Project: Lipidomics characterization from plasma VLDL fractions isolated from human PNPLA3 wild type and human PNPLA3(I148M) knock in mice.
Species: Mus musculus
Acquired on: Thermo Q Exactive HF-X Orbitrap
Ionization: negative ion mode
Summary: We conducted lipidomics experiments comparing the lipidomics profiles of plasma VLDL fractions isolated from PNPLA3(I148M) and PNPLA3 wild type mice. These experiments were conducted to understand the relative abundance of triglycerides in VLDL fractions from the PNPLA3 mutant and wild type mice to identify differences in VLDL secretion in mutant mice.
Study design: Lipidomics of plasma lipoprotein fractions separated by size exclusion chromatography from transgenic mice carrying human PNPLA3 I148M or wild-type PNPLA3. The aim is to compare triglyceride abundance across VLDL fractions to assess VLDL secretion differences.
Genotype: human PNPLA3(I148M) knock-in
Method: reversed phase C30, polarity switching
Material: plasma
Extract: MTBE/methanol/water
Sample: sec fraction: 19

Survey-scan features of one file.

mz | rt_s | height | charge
278.1110 | 814 | 7.3e4 | -
237.0757 | 815 | 9.9e4 | -
248.7296 | 815 | 9.5e4 | -
280.0899 | 816 | 1.1e5 | -
219.0983 | 816 | 7.3e4 | -
362.9417 | 817 | 8.8e4 | -
472.9361 | 817 | 6.5e4 | -
756.9461 | 818 | 6.9e4 | -
202.9177 | 818 | 6.6e4 | -
249.9638 | 819 | 1.2e5 | -
216.1178 | 819 | 5.9e4 | -
582.8824 | 820 | 8.3e4 | -
304.9145 | 820 | 8.2e4 | -
358.8994 | 822 | 1.8e5 | -
312.9111 | 822 | 1.3e5 | -
250.1598 | 822 | 1.1e5 | -
294.9538 | 822 | 9.1e4 | -
285.9094 | 822 | 5.3e4 | -
358.0871 | 822 | 4.8e4 | -
248.8264 | 823 | 8.7e4 | -
253.1448 | 823 | 7.9e4 | -
573.8902 | 823 | 6.1e4 | -
218.0780 | 823 | 6.2e4 | -
602.8542 | 823 | 6.1e4 | -
443.1508 | 825 | 6.7e4 | -
249.9638 | 826 | 1.1e5 | -
248.7297 | 826 | 1.0e5 | -
249.2141 | 826 | 7.9e4 | -
702.5093 | 826 | 7.7e4 | -
816.5762 | 826 | 7.3e4 | -
325.1844 | 827 | 7.1e4 | -
248.9369 | 828 | 1.9e5 | -
219.0984 | 828 | 8.9e4 | -
582.9086 | 828 | 8.4e4 | -
610.8431 | 828 | 6.7e4 | -
634.8812 | 828 | 4.7e4 | -
757.6474 | 829 | 1.7e5 | -
467.9485 | 829 | 6.1e4 | -
350.8671 | 830 | 1.3e5 | -
552.9427 | 830 | 9.9e4 | -
495.4785 | 830 | 6.5e4 | -
249.0098 | 831 | 1.6e5 | -
701.5855 | 831 | 7.8e4 | -
825.6347 | 831 | 6.7e4 | -
228.9053 | 832 | 1.2e5 | -
455.1513 | 832 | 8.2e4 | -
304.9143 | 832 | 7.4e4 | -
372.9014 | 832 | 6.2e4 | -
399.9604 | 832 | 5.7e4 | -
758.6506 | 832 | 1.2e5 | -
658.8190 | 833 | 6.3e4 | -
303.9141 | 834 | 9.6e4 | -
440.8891 | 834 | 4.5e4 | -
249.0233 | 836 | 1.7e5 | -
325.1844 | 836 | 9.6e4 | -
481.4630 | 836 | 6.5e4 | -
212.9648 | 836 | 5.3e4 | -
243.0604 | 837 | 9.5e4 | -
249.9638 | 838 | 1.4e5 | -
472.9361 | 838 | 7.0e4 | -
285.9676 | 838 | 7.0e4 | -
230.0414 | 838 | 6.5e4 | -
353.9548 | 839 | 7.9e4 | -
414.9852 | 839 | 7.6e4 | -
208.0495 | 839 | 5.2e4 | -
642.8071 | 840 | 6.3e4 | -
248.8306 | 841 | 1.2e5 | -
371.9018 | 841 | 8.6e4 | -
514.9218 | 841 | 6.3e4 | -
249.1167 | 842 | 9.5e4 | -
303.9143 | 842 | 8.7e4 | -
301.5261 | 842 | 5.8e4 | -
285.9095 | 843 | 6.6e4 | -
778.5615 | 844 | 1.6e5 | -
735.5828 | 844 | 8.2e4 | -
362.9416 | 845 | 8.2e4 | -
278.1109 | 845 | 7.5e4 | -
414.1245 | 845 | 7.2e4 | -
247.7952 | 846 | 9.2e4 | -
411.3851 | 846 | 8.1e4 | -
231.1101 | 847 | 7.7e4 | -
235.9192 | 847 | 7.7e4 | -
231.0484 | 847 | 6.0e4 | -
719.5875 | 847 | 5.8e4 | -
294.9538 | 847 | 1.1e5 | -
249.9639 | 848 | 1.5e5 | -
731.6238 | 848 | 8.6e4 | -
230.0416 | 849 | 6.0e4 | -
610.8432 | 849 | 5.9e4 | -
872.5645 | 850 | 8.6e4 | -
300.0815 | 851 | 7.9e4 | -
550.9448 | 851 | 7.7e4 | -
334.0263 | 851 | 5.8e4 | -
507.2080 | 853 | 8.5e4 | -
249.2142 | 853 | 7.5e4 | -
228.9054 | 854 | 9.9e4 | -
285.9093 | 854 | 6.7e4 | -
315.0821 | 855 | 7.6e4 | -
814.6021 | 855 | 7.2e4 | -
540.9246 | 855 | 6.4e4 | -
413.0908 | 855 | 6.3e4 | -
301.5264 | 856 | 5.2e4 | -
237.0757 | 857 | 7.3e4 | -
399.9604 | 857 | 6.7e4 | -
227.0281 | 857 | 5.1e4 | -
790.5399 | 858 | 1.2e5 | 1
238.0078 | 858 | 1.0e5 | -
483.4428 | 858 | 9.7e4 | -
249.1200 | 858 | 8.4e4 | -
219.0984 | 859 | 8.0e4 | -
278.1110 | 859 | 7.7e4 | -
235.9192 | 859 | 7.7e4 | -
346.9974 | 859 | 7.1e4 | -
224.8851 | 860 | 1.4e5 | -
411.3851 | 860 | 9.3e4 | -
325.1845 | 860 | 7.7e4 | -
259.9359 | 860 | 7.5e4 | -
770.9602 | 860 | 6.0e4 | -
640.8106 | 862 | 9.6e4 | -
856.6001 | 862 | 2.1e5 | -
229.0504 | 863 | 1.2e5 | -
425.4005 | 863 | 1.1e5 | -
372.1272 | 863 | 8.1e4 | -
658.8201 | 863 | 7.6e4 | -
249.1170 | 864 | 8.9e4 | -
534.9319 | 864 | 6.5e4 | -
758.9422 | 864 | 5.3e4 | -
443.1514 | 865 | 1.0e5 | -
540.8579 | 865 | 8.0e4 | -
227.0279 | 865 | 6.1e4 | -
568.8932 | 866 | 1.0e5 | -
922.5805 | 866 | 9.8e4 | -
301.5258 | 866 | 7.0e4 | -
495.4786 | 866 | 6.9e4 | -
371.9017 | 866 | 6.3e4 | -
241.0951 | 866 | 4.8e4 | -
248.7298 | 867 | 1.1e5 | -
262.9897 | 867 | 8.7e4 | -
652.8293 | 868 | 7.7e4 | -
471.9433 | 868 | 6.2e4 | -
224.8876 | 869 | 1.5e5 | -
287.0696 | 869 | 7.9e4 | -
396.8917 | 869 | 9.6e4 | -
550.9453 | 869 | 8.2e4 | -
602.8543 | 869 | 6.8e4 | -
300.0817 | 870 | 8.1e4 | -
413.0906 | 870 | 7.7e4 | -
731.6232 | 870 | 5.4e4 | -
1044.8579 | 871 | 1.3e5 | 1
735.5824 | 871 | 1.0e5 | -
353.9547 | 871 | 8.1e4 | -
472.9360 | 871 | 7.8e4 | -
770.9624 | 871 | 7.4e4 | -
314.1092 | 871 | 7.4e4 | -
719.5871 | 871 | 6.3e4 | -
772.9584 | 871 | 6.2e4 | -
212.9877 | 871 | 5.1e4 | -
304.9144 | 872 | 1.4e5 | -
550.8807 | 872 | 1.3e5 | -
372.1273 | 872 | 9.4e4 | -
640.6270 | 872 | 8.8e4 | -
688.9581 | 872 | 8.7e4 | -
253.1449 | 872 | 8.2e4 | -
507.2076 | 872 | 7.2e4 | -
329.1584 | 872 | 6.9e4 | -
840.9478 | 872 | 6.5e4 | -
486.9520 | 872 | 6.4e4 | -
357.1528 | 872 | 6.2e4 | -
658.8202 | 873 | 7.2e4 | -
414.1247 | 873 | 7.1e4 | -
458.8945 | 873 | 7.1e4 | -
231.1102 | 873 | 5.5e4 | -
582.8826 | 874 | 8.7e4 | -
920.9519 | 874 | 7.3e4 | -
411.3848 | 875 | 9.8e4 | -
582.9090 | 875 | 8.5e4 | -
312.9113 | 875 | 6.9e4 | -
203.0599 | 875 | 5.7e4 | -
227.0280 | 875 | 5.0e4 | -
814.6020 | 876 | 8.8e4 | -
638.8139 | 876 | 6.8e4 | -
306.9192 | 876 | 6.6e4 | -
229.1087 | 877 | 5.7e4 | -
456.8981 | 877 | 5.7e4 | -
898.5815 | 877 | 1.1e5 | -
311.1693 | 877 | 8.6e4 | -
280.0899 | 877 | 8.2e4 | -
399.9601 | 877 | 6.1e4 | -
690.9564 | 877 | 5.8e4 | -
506.8716 | 877 | 4.6e4 | -
249.1165 | 878 | 9.9e4 | -
659.4666 | 878 | 4.2e4 | -
232.9319 | 879 | 8.5e4 | -
481.4635 | 879 | 8.4e4 | -
231.0485 | 879 | 8.4e4 | -
709.6471 | 880 | 6.9e4 | -
590.8982 | 880 | 5.8e4 | -
224.8830 | 881 | 1.1e5 | -
350.8677 | 881 | 8.2e4 | -
455.1517 | 881 | 7.4e4 | -
